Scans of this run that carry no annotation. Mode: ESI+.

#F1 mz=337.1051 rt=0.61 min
idx	MZ	int
1	84.0824	6
2	87.0434	6
3	140.0298	6
4	159.0116	8
5	162.9083	8
6	207.1082	7
7	240.1032	6
8	245.0918	6
9	271.0486	6
10	291.1762	6
11	317.9765	13
12	327.1427	6
13	335.1702	11
14	337.1012	100

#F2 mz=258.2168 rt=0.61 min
idx	MZ	int
1	83.0869	5
2	100.0754	35
3	126.0334	5
4	136.0565	5
5	142.1218	12
6	145.1001	4
7	158.0217	5
8	159.0756	5
9	160.1322	5
10	197.1530	5
11	214.9984	5
12	241.1861	5
13	253.9463	6
14	258.2152	100

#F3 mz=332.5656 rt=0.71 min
idx	MZ	int
1	97.0272	15
2	123.0544	100
3	124.0566	13
4	127.0383	8
5	132.1051	10
6	136.0618	47
7	179.0424	8
8	211.1146	9
9	212.0989	8
10	215.1395	8
11	224.1398	7
12	239.2333	11
13	281.1880	10
14	314.1417	8

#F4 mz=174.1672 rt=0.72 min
idx	MZ	int
1	85.0650	6
2	114.0915	4
3	156.1379	100
4	157.1404	14
5	174.1684	22

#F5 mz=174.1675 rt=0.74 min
idx	MZ	int
1	85.0656	6
2	156.1381	100
3	157.1413	11
4	174.1667	22

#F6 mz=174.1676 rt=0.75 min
idx	MZ	int
1	85.0644	8
2	114.0930	4
3	156.1379	100
4	157.1402	16
5	174.1676	18

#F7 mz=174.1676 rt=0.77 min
idx	MZ	int
1	85.0628	6
2	89.1078	3
3	156.1378	100
4	157.1422	13
5	174.1678	20

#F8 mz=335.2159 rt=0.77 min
idx	MZ	int
1	123.0506	45
2	176.9756	19
3	194.1231	19
4	209.1011	19
5	239.0793	26
6	251.1745	100
7	281.1825	32
8	282.0355	23
9	292.7275	31
10	297.0119	23
11	308.8996	19
12	317.2119	56
13	323.1096	19
14	335.2124	81

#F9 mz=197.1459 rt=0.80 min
idx	MZ	int
1	84.0641	6
2	95.0597	62
3	100.0718	6
4	112.0859	100
5	116.9890	7
6	125.0025	6
7	125.0659	9
8	130.0028	9
9	133.0698	9
10	136.0742	7
11	142.0023	9
12	147.0020	11
13	178.1362	32
14	193.0988	7

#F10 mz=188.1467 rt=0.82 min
idx	MZ	int
1	86.0952	45
2	87.0997	5
3	128.1066	71
4	129.1100	5
5	131.1121	4
6	145.1334	100
7	146.1365	15
8	169.1368	11
9	188.1490	20

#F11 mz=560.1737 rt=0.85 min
idx	MZ	int
1	83.0856	10
2	122.0932	44
3	123.0955	3
4	197.0971	3
5	202.0508	100
6	203.0560	8
7	220.0612	23
8	301.1499	3
9	346.0678	5
10	381.1120	41
11	382.1173	4
12	383.1069	4

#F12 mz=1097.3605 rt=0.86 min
idx	MZ	int
1	122.0940	6
2	202.0506	100
3	203.0523	6
4	204.0480	4
5	220.0608	17
6	381.1124	96
7	382.1143	14
8	383.1115	9
9	560.1735	81
10	561.1788	15
11	562.1727	11
12	739.2394	19
13	740.2385	6
14	741.2269	5

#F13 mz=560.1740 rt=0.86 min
idx	MZ	int
1	83.0860	9
2	119.9723	3
3	122.0939	27
4	140.1055	3
5	202.0509	100
6	203.0534	9
7	204.0475	6
8	220.0619	27
9	250.9369	4
10	301.1597	4
11	346.0742	5
12	381.1116	31
13	382.1177	6
14	512.0703	4

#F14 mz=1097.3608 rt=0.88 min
idx	MZ	int
1	122.0933	5
2	197.0976	5
3	202.0503	100
4	203.0513	7
5	220.0611	31
6	381.1128	98
7	382.1165	19
8	383.1077	10
9	560.1742	91
10	561.1771	17
11	562.1730	13
12	739.2380	22
13	740.2368	6
14	741.2360	7

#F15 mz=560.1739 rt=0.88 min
idx	MZ	int
1	83.0846	7
2	122.0939	35
3	199.0820	4
4	202.0513	100
5	203.0546	11
6	204.0490	9
7	220.0607	37
8	221.0646	4
9	268.9416	4
10	301.1506	5
11	305.0256	3
12	346.0706	5
13	381.1125	35
14	512.0742	3

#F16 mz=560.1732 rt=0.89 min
idx	MZ	int
1	83.0845	4
2	122.0934	27
3	197.0979	5
4	202.0505	100
5	203.0536	10
6	204.0472	10
7	220.0605	36
8	221.0659	4
9	222.0565	5
10	301.1560	6
11	346.0720	5
12	381.1115	34
13	382.1104	7
14	383.1008	7

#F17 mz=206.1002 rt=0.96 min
idx	MZ	int
1	117.0580	4
2	118.0650	19
3	132.0801	4
4	142.0632	6
5	143.0711	5
6	144.0798	22
7	146.0586	53
8	147.0631	8
9	159.0919	6
10	170.0590	5
11	188.0360	6
12	188.0696	100
13	189.0704	7

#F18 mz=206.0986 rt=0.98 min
idx	MZ	int
1	118.0648	10
2	132.0822	6
3	142.0638	4
4	143.0706	4
5	144.0816	10
6	146.0602	41
7	159.0876	4
8	170.0596	5
9	188.0712	100
10	189.0731	8

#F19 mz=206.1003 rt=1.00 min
idx	MZ	int
1	118.0649	9
2	130.0658	3
3	132.0794	4
4	143.0729	4
5	144.0797	10
6	146.0602	39
7	147.0630	3
8	159.0914	9
9	170.0598	4
10	188.0706	100
11	189.0728	12

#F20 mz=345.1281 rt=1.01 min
idx	MZ	int
1	127.0396	10
2	134.0633	11
3	203.0746	10
4	218.0279	7
5	225.0842	8
6	230.0909	11
7	246.1527	7
8	255.0720	8
9	257.0830	9
10	259.1137	10
11	292.0649	8
12	301.1551	7
13	321.1629	9
14	345.1260	100

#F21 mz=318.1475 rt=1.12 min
idx	MZ	int
1	95.0869	8
2	98.0592	19
3	103.9825	8
4	125.0677	18
5	137.0636	9
6	144.0509	16
7	149.0583	17
8	153.1259	9
9	212.0623	7
10	254.1494	42
11	255.1198	7
12	279.9727	8
13	300.1261	8
14	318.1482	100

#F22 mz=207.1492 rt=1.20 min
idx	MZ	int
1	120.0841	17
2	126.9904	22
3	132.9795	16
4	143.9985	36
5	144.0502	17
6	145.0525	18
7	145.0842	21
8	149.0568	17
9	155.9809	16
10	169.9854	27
11	182.9711	18
12	183.1069	20
13	190.1214	100
14	195.0804	26

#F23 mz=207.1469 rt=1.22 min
idx	MZ	int
1	120.0789	8
2	136.0723	7
3	161.0011	10
4	164.0099	9
5	166.0450	12
6	178.1084	11
7	178.9954	7
8	180.0629	9
9	181.0419	7
10	189.0772	16
11	190.1196	41
12	191.0217	6
13	191.0719	7
14	207.1496	100

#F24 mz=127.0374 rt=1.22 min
idx	MZ	int
1	80.0482	6
2	84.9574	10
3	105.0755	6
4	109.0305	4
5	114.9701	4
6	127.0391	100

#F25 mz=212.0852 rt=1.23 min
idx	MZ	int
1	82.0716	5
2	112.9877	5
3	122.0330	4
4	123.0798	20
5	143.9962	8
6	151.0668	5
7	156.0597	46
8	157.0629	8
9	158.0573	6
10	188.9386	5
11	201.0958	4
12	202.1051	4
13	204.1210	5
14	212.0851	100

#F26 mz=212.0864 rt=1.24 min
idx	MZ	int
1	84.9593	9
2	121.0609	6
3	123.0799	23
4	125.0933	5
5	125.9853	6
6	149.0631	5
7	156.0564	42
8	165.0282	6
9	166.0811	5
10	166.9865	7
11	170.0609	6
12	196.1030	7
13	208.8946	6
14	212.0863	100

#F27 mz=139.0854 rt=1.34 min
idx	MZ	int
1	98.9752	7
2	111.9681	5
3	112.0928	3
4	114.9437	5
5	116.9674	3
6	117.0414	6
7	119.0343	6
8	139.0856	100

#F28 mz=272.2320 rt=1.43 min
idx	MZ	int
1	87.0928	10
2	100.0807	15
3	143.0825	8
4	146.0436	9
5	156.1422	10
6	167.0010	8
7	171.1465	8
8	205.0191	11
9	217.0367	10
10	232.9629	12
11	243.1603	9
12	255.2048	16
13	255.2392	9
14	272.2306	100

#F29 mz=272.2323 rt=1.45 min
idx	MZ	int
1	100.0732	26
2	101.0857	8
3	142.1150	6
4	145.1304	7
5	149.0113	7
6	155.9948	7
7	156.1349	12
8	158.0072	7
9	164.0690	7
10	182.9945	6
11	185.0073	6
12	199.0046	7
13	222.9356	9
14	272.2340	100

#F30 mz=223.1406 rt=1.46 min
idx	MZ	int
1	123.0503	3
2	124.0398	3
3	146.9688	4
4	165.0634	9
5	166.0648	4
6	166.0906	4
7	179.2027	4
8	188.1254	4
9	189.1266	5
10	190.0642	4
11	191.0920	3
12	200.0011	3
13	220.0771	4
14	223.1399	100

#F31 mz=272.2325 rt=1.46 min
idx	MZ	int
1	100.0747	27
2	142.1293	4
3	151.0408	5
4	156.1330	7
5	162.0071	4
6	178.0205	5
7	178.0601	4
8	202.9980	4
9	218.0368	7
10	240.0161	5
11	248.8963	6
12	255.2102	5
13	256.2126	5
14	272.2333	100

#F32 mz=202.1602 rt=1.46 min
idx	MZ	int
1	84.0456	14
2	86.0968	30
3	128.1063	43
4	129.1132	17
5	142.1215	37
6	143.1217	11
7	145.1324	100
8	159.1469	16
9	173.0110	11
10	177.9901	14
11	180.0324	12
12	182.0870	13
13	184.9708	10
14	187.1174	9

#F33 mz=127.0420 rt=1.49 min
idx	MZ	int
1	84.0422	6
2	84.9590	32
3	102.9676	9
4	109.0276	6
5	110.0202	3
6	115.0291	4
7	116.9755	3
8	120.9807	12
9	127.0385	100

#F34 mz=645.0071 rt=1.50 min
idx	MZ	int
1	80.9492	45
2	168.9841	46
3	322.9575	63
4	323.0540	46
5	340.9691	61
6	429.0785	100
7	437.8536	50
8	491.7953	46
9	509.6124	87
10	524.6418	52
11	553.2808	48
12	571.4672	46
13	582.4236	57
14	645.0153	73

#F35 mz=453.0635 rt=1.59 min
idx	MZ	int
1	140.0662	18
2	162.0509	13
3	190.0444	11
4	210.0419	17
5	220.0316	14
6	228.0577	19
7	238.0375	10
8	246.0117	13
9	264.0176	10
10	282.0294	100
11	283.0332	19
12	300.0358	14
13	382.0239	10
14	453.0615	41

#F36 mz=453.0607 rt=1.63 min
idx	MZ	int
1	85.0285	13
2	192.0333	17
3	206.1253	15
4	208.0547	21
5	210.0376	21
6	228.0514	20
7	236.0191	12
8	238.0416	13
9	246.0089	20
10	252.0232	14
11	256.0511	22
12	272.0335	12
13	282.0280	100
14	300.0390	21

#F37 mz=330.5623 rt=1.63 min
idx	MZ	int
1	162.0550	87
2	163.0590	11
3	190.0516	24
4	192.0319	26
5	202.0154	13
6	208.0278	11
7	208.0589	24
8	210.0418	12
9	220.0251	10
10	238.0418	25
11	246.0016	10
12	254.0298	14
13	256.0503	28
14	282.0298	100

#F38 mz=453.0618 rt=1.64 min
idx	MZ	int
1	192.0330	19
2	208.0510	16
3	210.0428	16
4	238.0403	11
5	246.0149	25
6	246.0709	12
7	256.0432	23
8	264.0190	24
9	273.0248	14
10	281.9304	13
11	282.0262	100
12	368.0582	11
13	451.4129	11
14	453.0631	68

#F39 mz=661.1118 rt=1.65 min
idx	MZ	int
1	162.0546	20
2	190.0503	12
3	208.0600	8
4	220.0269	12
5	238.0334	9
6	246.0146	8
7	264.0182	34
8	282.0288	56
9	300.0421	8
10	453.0634	100
11	454.0640	12
12	471.0692	43
13	472.0681	14
14	556.5766	8

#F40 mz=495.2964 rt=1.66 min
idx	MZ	int
1	129.1366	8
2	155.1173	15
3	160.0383	8
4	220.0257	10
5	225.0933	8
6	256.0422	13
7	282.0299	14
8	300.0399	11
9	336.0815	9
10	350.1444	11
11	370.9889	8
12	408.0178	8
13	474.2680	8
14	495.2968	100

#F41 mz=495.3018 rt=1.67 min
idx	MZ	int
1	84.0857	13
2	182.0748	8
3	187.0410	9
4	229.1991	13
5	238.0386	14
6	246.9716	10
7	256.0432	10
8	365.0044	10
9	425.0353	15
10	438.0406	9
11	471.1427	10
12	485.4098	12
13	493.2768	16
14	495.2952	100

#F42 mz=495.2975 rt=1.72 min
idx	MZ	int
1	129.1357	9
2	155.1163	10
3	229.2019	6
4	239.1011	8
5	243.1002	6
6	253.0847	9
7	265.0828	9
8	272.9037	6
9	350.1506	6
10	413.3733	6
11	453.2490	5
12	493.2834	33
13	493.5030	5
14	495.2939	100

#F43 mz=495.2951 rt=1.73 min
idx	MZ	int
1	98.0949	6
2	112.1081	6
3	129.1454	5
4	155.1074	5
5	212.1825	6
6	317.0081	6
7	346.9441	5
8	405.4921	5
9	415.0959	5
10	453.0863	7
11	466.2696	5
12	493.2132	5
13	493.2792	20
14	495.2976	100

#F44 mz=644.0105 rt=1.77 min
idx	MZ	int
1	216.9984	8
2	240.0082	9
3	341.8256	12
4	387.8062	7
5	395.1307	8
6	408.0598	10
7	412.0917	9
8	414.0021	11
9	450.0441	8
10	471.9908	8
11	489.4920	9
12	493.3187	7
13	555.9799	8
14	644.0116	100

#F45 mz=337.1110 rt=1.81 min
idx	MZ	int
1	116.0027	53
2	144.0880	42
3	168.0587	45
4	177.1035	39
5	200.9502	39
6	202.0985	50
7	206.1149	100
8	220.1394	39
9	224.9231	40
10	235.1135	65
11	261.1450	84
12	290.1943	44
13	307.9094	55
14	335.1643	44

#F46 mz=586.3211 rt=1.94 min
idx	MZ	int
1	139.8354	11
2	185.1253	17
3	187.1064	52
4	268.1704	16
5	286.1797	13
6	301.1586	21
7	400.2232	14
8	402.1897	12
9	403.2164	11
10	547.2903	12
11	568.8704	10
12	569.2947	14
13	584.2442	14
14	586.3184	100

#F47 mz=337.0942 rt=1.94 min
idx	MZ	int
1	120.0828	28
2	123.0558	39
3	130.0637	100
4	145.1315	32
5	151.0859	27
6	165.1101	37
7	206.1190	40
8	233.0383	26
9	234.1260	36
10	246.7504	46
11	247.1113	27
12	257.0938	26
13	267.1343	33
14	310.8985	28

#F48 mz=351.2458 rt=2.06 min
idx	MZ	int
1	107.0487	7
2	112.1127	4
3	115.0652	5
4	128.1034	8
5	145.1292	4
6	149.0608	6
7	184.0845	4
8	206.1176	100
9	207.1162	6
10	208.1254	6
11	236.7546	4
12	263.0488	5
13	349.1786	6
14	351.2456	35

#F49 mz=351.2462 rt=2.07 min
idx	MZ	int
1	107.0501	4
2	128.1099	19
3	149.0583	5
4	156.0598	3
5	202.1908	3
6	206.1168	100
7	207.1210	17
8	242.0395	3
9	263.2491	3
10	349.1714	4
11	351.2489	39

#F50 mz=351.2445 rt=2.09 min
idx	MZ	int
1	99.0022	27
2	100.0776	27
3	115.9982	18
4	123.0459	18
5	127.0434	24
6	145.0500	36
7	200.0978	22
8	202.1117	22
9	206.1151	100
10	229.1512	19
11	283.0858	27
12	302.9023	25
13	349.6720	22
14	351.2445	38

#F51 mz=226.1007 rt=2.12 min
idx	MZ	int
1	119.0169	10
2	119.0842	10
3	123.0396	10
4	123.0792	39
5	124.0775	10
6	149.0608	10
7	156.0602	50
8	161.0408	12
9	181.9495	12
10	193.0327	12
11	207.9862	20
12	210.1114	13
13	216.0676	9
14	226.1021	100

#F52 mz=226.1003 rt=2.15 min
idx	MZ	int
1	110.0703	3
2	113.0903	4
3	123.0804	16
4	130.0846	3
5	150.1017	3
6	156.0589	44
7	157.0636	3
8	167.0471	3
9	178.9953	3
10	183.0215	4
11	195.0486	3
12	202.1131	3
13	207.1135	3
14	226.1008	100

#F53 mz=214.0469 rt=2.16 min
idx	MZ	int
1	84.0432	3
2	84.0796	3
3	84.9521	4
4	105.9678	3
5	119.0021	2
6	131.9325	2
7	143.9977	5
8	145.1334	10
9	158.1267	4
10	168.1034	3
11	176.0843	3
12	195.1046	4
13	198.0054	3
14	214.0457	100

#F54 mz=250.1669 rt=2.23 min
idx	MZ	int
1	107.0484	100
2	108.0571	11
3	112.1130	38
4	129.1345	11
5	132.0433	10
6	176.1412	16
7	203.2240	12
8	206.1156	42
9	207.1120	12
10	223.0274	10
11	238.9504	9
12	241.0337	21
13	244.9418	12
14	250.1695	14

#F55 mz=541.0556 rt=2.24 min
idx	MZ	int
1	156.0111	38
2	157.0115	3
3	271.0312	100
4	272.0318	12
5	273.0260	6

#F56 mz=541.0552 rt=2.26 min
idx	MZ	int
1	156.0110	35
2	157.0151	5
3	271.0316	100
4	271.1192	4
5	272.0341	16
6	273.0257	13
7	377.1457	3

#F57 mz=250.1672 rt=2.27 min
idx	MZ	int
1	107.0493	100
2	108.0537	22
3	112.1142	20
4	120.0785	11
5	129.1382	15
6	130.1436	6
7	149.0580	16
8	149.1456	7
9	176.1396	9
10	206.1174	90
11	207.1223	16
12	208.0851	6
13	228.1590	6
14	250.1650	41

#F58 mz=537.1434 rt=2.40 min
idx	MZ	int
1	187.0067	14
2	205.0170	24
3	223.0275	75
4	224.0333	5
5	225.0296	5
6	227.0188	5
7	241.0380	100
8	242.0423	4
9	259.0509	20
10	371.0799	75
11	372.0803	7
12	389.0901	93
13	390.0963	26
14	412.1086	4

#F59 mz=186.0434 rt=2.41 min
idx	MZ	int
1	84.9608	6
2	103.0558	6
3	105.0349	7
4	107.0478	13
5	112.0204	6
6	121.0644	100
7	149.0272	8
8	149.0583	74
9	150.0620	7
10	151.0092	11
11	177.0187	8
12	179.0788	7
13	181.0183	9
14	186.0452	16

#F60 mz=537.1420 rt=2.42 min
idx	MZ	int
1	166.0861	8
2	187.0070	14
3	205.0171	32
4	206.0209	9
5	223.0269	40
6	241.0381	70
7	242.0403	13
8	259.0502	16
9	371.0815	100
10	372.0858	21
11	373.0793	10
12	389.0889	83
13	390.0919	16
14	535.2230	8

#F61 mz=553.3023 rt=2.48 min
idx	MZ	int
1	100.0746	12
2	129.1367	10
3	134.0092	9
4	171.1467	9
5	194.1700	10
6	427.3132	10
7	433.8932	11
8	437.2110	13
9	448.7662	9
10	463.5514	9
11	479.0980	10
12	535.6747	10
13	536.2817	11
14	553.2978	100

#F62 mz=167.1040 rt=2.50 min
idx	MZ	int
1	84.9612	29
2	85.0384	3
3	102.9702	11
4	120.9802	8
5	125.9846	3
6	126.9902	3
7	129.0415	4
8	138.9858	3
9	143.9958	11
10	148.0409	4
11	151.0148	4
12	162.0052	11
13	164.0501	3
14	167.1043	100

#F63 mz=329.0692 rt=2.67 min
idx	MZ	int
1	84.0781	13
2	86.0967	12
3	136.1164	10
4	149.0585	18
5	210.2590	12
6	211.0214	11
7	214.0124	10
8	229.0341	26
9	247.0537	15
10	247.7704	10
11	311.0580	11
12	327.0326	11
13	327.1508	23
14	329.0687	100

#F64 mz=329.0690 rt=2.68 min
idx	MZ	int
1	131.0905	6
2	149.0572	13
3	164.9967	7
4	166.1672	7
5	176.1380	6
6	187.0257	7
7	197.0556	6
8	199.0282	6
9	211.0305	6
10	212.1359	6
11	229.0361	27
12	311.0529	9
13	327.0312	20
14	329.0678	100

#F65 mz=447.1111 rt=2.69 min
idx	MZ	int
1	107.0320	3
2	181.0231	3
3	193.0166	7
4	211.0296	9
5	224.1914	4
6	229.0381	32
7	311.0510	3
8	312.0663	5
9	329.0694	100
10	330.0743	12
11	352.0830	4
12	354.1248	4
13	371.1361	4

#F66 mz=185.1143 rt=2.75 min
idx	MZ	int
1	97.0648	8
2	113.9634	7
3	117.9775	5
4	136.8980	7
5	137.9026	7
6	140.9991	7
7	143.0477	6
8	157.0631	8
9	160.9803	9
10	161.9446	6
11	161.9688	16
12	177.0142	6
13	181.0143	6
14	185.1149	100

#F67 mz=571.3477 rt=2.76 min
idx	MZ	int
1	100.0734	9
2	206.1158	11
3	213.1344	7
4	239.0677	7
5	251.1381	8
6	277.1916	8
7	282.1019	9
8	283.1132	7
9	360.8619	9
10	372.1927	9
11	480.7344	8
12	530.1789	7
13	568.3546	8
14	569.3113	100

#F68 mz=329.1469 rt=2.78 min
idx	MZ	int
1	86.0947	7
2	147.0698	6
3	166.0186	5
4	175.0418	5
5	189.1065	5
6	205.0768	5
7	246.1090	5
8	253.0856	5
9	256.0954	6
10	263.0807	5
11	276.0756	7
12	310.2386	5
13	327.1053	5
14	329.1479	100

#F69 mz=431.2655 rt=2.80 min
idx	MZ	int
1	86.0938	5
2	120.0754	5
3	178.0859	4
4	180.1004	5
5	195.1132	7
6	229.1532	12
7	232.1235	5
8	296.1974	5
9	307.1897	42
10	308.1986	12
11	397.1212	5
12	429.1448	6
13	429.1812	7
14	431.2638	100

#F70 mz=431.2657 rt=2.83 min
idx	MZ	int
1	140.0674	9
2	149.0567	6
3	150.0736	6
4	169.1028	6
5	193.0904	7
6	229.1552	10
7	248.1481	6
8	249.0732	8
9	307.1871	47
10	308.1958	7
11	313.0297	6
12	352.8676	9
13	425.6553	6
14	431.2654	100

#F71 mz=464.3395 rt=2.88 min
idx	MZ	int
1	116.0706	6
2	130.0664	8
3	170.0372	7
4	253.1965	13
5	287.0951	8
6	332.1278	5
7	382.7523	7
8	431.8836	6
9	446.3234	100
10	447.3276	39
11	450.7392	5
12	459.2719	6
13	460.4825	5
14	461.7661	6

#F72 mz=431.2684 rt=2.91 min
idx	MZ	int
1	146.0617	14
2	166.0854	9
3	195.1120	15
4	203.1590	8
5	207.1155	9
6	249.1575	7
7	262.1927	16
8	291.1728	9
9	307.1915	42
10	308.1970	17
11	350.9974	8
12	378.0956	9
13	406.1378	7
14	431.2652	100

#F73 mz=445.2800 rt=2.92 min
idx	MZ	int
1	126.0921	4
2	166.0861	5
3	180.1012	16
4	194.1027	6
5	195.1071	5
6	207.1186	6
7	221.1272	5
8	262.1745	4
9	263.1378	5
10	303.1727	6
11	320.2049	5
12	321.2052	22
13	443.3310	4
14	445.2820	100

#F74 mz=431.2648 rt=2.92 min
idx	MZ	int
1	150.1145	6
2	159.0986	5
3	163.1268	4
4	166.0864	7
5	180.1016	6
6	195.1117	8
7	248.1487	7
8	249.0981	6
9	307.1896	31
10	308.1940	11
11	309.1983	6
12	339.8471	5
13	429.3132	5
14	431.2657	100

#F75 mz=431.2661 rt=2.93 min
idx	MZ	int
1	86.0954	5
2	161.1067	4
3	193.0980	6
4	195.1145	10
5	201.0117	4
6	201.1239	4
7	207.1139	4
8	208.1169	5
9	222.1379	4
10	262.1931	6
11	306.1828	6
12	307.1898	32
13	308.1932	9
14	431.2652	100

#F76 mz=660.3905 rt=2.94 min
idx	MZ	int
1	157.0952	14
2	175.1098	13
3	185.0895	14
4	186.1261	12
5	187.1501	12
6	226.1539	13
7	228.1391	12
8	253.1718	16
9	299.2076	13
10	300.2240	14
11	511.2955	13
12	529.2930	14
13	658.3649	15
14	660.3926	100

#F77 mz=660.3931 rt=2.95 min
idx	MZ	int
1	141.0650	9
2	167.0809	6
3	185.0961	5
4	188.1460	5
5	203.0991	7
6	214.1198	15
7	228.1307	4
8	257.1499	6
9	373.2021	5
10	430.2279	5
11	458.3113	6
12	511.3069	5
13	529.2971	8
14	660.3916	100

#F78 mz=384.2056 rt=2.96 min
idx	MZ	int
1	144.0361	11
2	201.1212	10
3	213.1061	10
4	215.1340	12
5	217.0969	10
6	259.1163	20
7	260.1252	100
8	261.1338	35
9	308.0879	11
10	331.0268	10
11	331.2119	10
12	352.1786	13
13	368.1528	10
14	384.2032	83

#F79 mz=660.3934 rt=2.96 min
idx	MZ	int
1	175.1051	7
2	185.0893	8
3	203.1038	10
4	214.1194	5
5	228.1395	4
6	298.1734	4
7	316.1935	4
8	412.2123	6
9	430.2258	3
10	501.2972	4
11	511.2946	4
12	529.2966	10
13	530.3069	5
14	660.3941	100

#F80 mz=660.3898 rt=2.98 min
idx	MZ	int
1	130.0857	10
2	175.1095	8
3	185.0906	12
4	203.0972	11
5	214.1197	7
6	298.1761	14
7	299.2001	8
8	327.2019	10
9	345.2159	7
10	430.2249	7
11	501.3017	7
12	529.3138	11
13	530.3092	9
14	660.3931	100

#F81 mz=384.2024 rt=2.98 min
idx	MZ	int
1	136.0700	8
2	187.0983	12
3	193.1256	9
4	201.1153	8
5	202.0695	8
6	218.0997	9
7	254.0149	8
8	260.1274	100
9	261.1338	32
10	275.1177	10
11	321.1455	10
12	336.0970	8
13	382.1636	9
14	384.2028	55

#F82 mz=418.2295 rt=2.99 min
idx	MZ	int
1	126.0595	4
2	140.0665	4
3	166.0901	6
4	193.0993	6
5	206.1111	4
6	293.0521	5
7	293.1469	13
8	294.1588	59
9	295.1588	7
10	356.1075	6
11	373.8877	4
12	397.2433	4
13	416.2294	4
14	418.2333	100

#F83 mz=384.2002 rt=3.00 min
idx	MZ	int
1	140.0647	8
2	160.0587	9
3	160.1505	10
4	172.0383	10
5	196.0495	9
6	201.1184	9
7	218.0984	14
8	260.1270	100
9	261.1313	21
10	263.1292	11
11	263.9185	9
12	331.2074	11
13	332.1421	14
14	382.1398	10

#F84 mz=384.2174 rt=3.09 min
idx	MZ	int
1	171.0877	10
2	174.0771	6
3	186.1010	7
4	187.0937	7
5	188.1130	8
6	201.1277	10
7	210.1715	7
8	258.1315	11
9	259.1293	56
10	260.1267	100
11	261.1233	13
12	349.6535	7
13	356.0553	6
14	360.1997	7

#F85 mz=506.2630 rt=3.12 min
idx	MZ	int
1	120.0433	11
2	158.0941	13
3	244.1854	15
4	252.0565	12
5	258.0362	12
6	291.1296	11
7	319.0870	12
8	327.1632	13
9	337.2075	15
10	357.0302	13
11	482.2267	17
12	490.2638	13
13	496.8708	11
14	506.2656	100

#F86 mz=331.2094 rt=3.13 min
idx	MZ	int
1	86.0944	10
2	149.0624	12
3	150.0630	13
4	231.0881	7
5	238.1062	9
6	282.9492	7
7	286.0368	9
8	295.2098	7
9	306.0756	7
10	324.1481	7
11	327.6789	7
12	329.1524	7
13	329.1867	7
14	331.2091	100

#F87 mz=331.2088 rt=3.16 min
idx	MZ	int
1	87.1013	3
2	149.0575	13
3	175.1119	3
4	203.1461	3
5	205.0563	3
6	207.1309	3
7	277.1414	3
8	280.1606	3
9	285.1796	3
10	289.0264	3
11	296.3342	3
12	305.1276	3
13	329.1954	14
14	331.2071	100

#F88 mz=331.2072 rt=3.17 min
idx	MZ	int
1	110.0595	3
2	140.9985	3
3	148.0598	4
4	149.0591	15
5	151.0820	3
6	204.0655	3
7	209.1040	3
8	249.0798	5
9	252.0427	3
10	269.1815	3
11	284.9224	3
12	295.6751	3
13	329.1917	21
14	331.2077	100

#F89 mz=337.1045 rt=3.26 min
idx	MZ	int
1	86.0978	6
2	163.1471	10
3	189.0038	6
4	229.1346	7
5	252.1756	7
6	256.1115	7
7	257.1304	20
8	258.1331	10
9	259.1385	8
10	281.1099	6
11	285.1242	9
12	303.1360	31
13	304.1351	29
14	337.1063	100

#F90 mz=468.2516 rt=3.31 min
idx	MZ	int
1	193.0827	10
2	197.1057	13
3	211.1270	16
4	225.1419	16
5	271.1478	10
6	285.1599	22
7	343.1672	37
8	344.1738	100
9	345.1761	38
10	440.1360	11
11	465.2001	12
12	466.2348	18
13	466.2932	21
14	468.2488	43

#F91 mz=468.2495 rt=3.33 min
idx	MZ	int
1	197.1039	14
2	211.1237	25
3	214.1213	12
4	271.1480	19
5	283.1448	20
6	285.1607	30
7	286.1583	14
8	328.1386	14
9	343.1609	15
10	344.1722	87
11	345.1802	22
12	346.1789	13
13	370.6581	12
14	468.2516	100

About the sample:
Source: Homo sapiens
Acquired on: impact
Time: day 18
Extract: ethanol-water (9:1)
Clinical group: healthy
Material: feces
Method: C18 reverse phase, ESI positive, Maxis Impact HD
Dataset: Malawi Legume Study
